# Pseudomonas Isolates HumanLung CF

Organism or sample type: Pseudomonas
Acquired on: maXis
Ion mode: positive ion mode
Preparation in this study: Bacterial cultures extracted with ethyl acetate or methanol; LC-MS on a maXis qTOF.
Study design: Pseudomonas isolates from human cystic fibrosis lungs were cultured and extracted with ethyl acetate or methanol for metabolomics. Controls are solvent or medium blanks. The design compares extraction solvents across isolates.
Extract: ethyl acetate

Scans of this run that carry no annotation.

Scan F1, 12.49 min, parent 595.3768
      M/Z rel. int.
===================
 177.0604      0.09
 226.9500      0.09
 311.2924      0.11
 525.2863      0.25
 526.2956      0.15
 529.5341      0.09
 551.3297      0.13
 592.4942      0.11
 593.5052      0.10
 595.3798      1.00

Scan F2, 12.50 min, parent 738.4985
      M/Z rel. int.
===================
 120.9667      0.14
 134.9982      0.13
 226.9493      0.36
 265.9591      0.14
 430.9157      0.14
 575.5142      0.15
 576.5073      0.15
 593.3533      0.12
 736.5247      0.12
 738.4975      1.00

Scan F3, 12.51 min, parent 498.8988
      M/Z rel. int.
===================
 158.9647      0.28
 197.9845      0.10
 226.9487      1.00
 362.9244      0.39
 363.9214      0.12
 430.9074      0.20
 455.3103      0.18
 495.5628      0.22
 496.5623      0.20
 497.3578      0.24

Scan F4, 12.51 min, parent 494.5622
      M/Z rel. int.
===================
 158.9691      0.10
 226.9500      0.32
 232.1248      0.09
 294.9351      0.16
 326.8779      0.09
 362.9250      0.10
 446.9571      0.10
 478.4786      0.12
 492.4151      0.11
 494.5626      1.00

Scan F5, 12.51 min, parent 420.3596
      M/Z rel. int.
===================
 211.0727      0.08
 218.9241      0.10
 222.1282      0.10
 226.9551      0.14
 287.1328      0.10
 342.8938      0.09
 349.1969      0.09
 351.1516      0.10
 370.7535      0.09
 420.3600      1.00
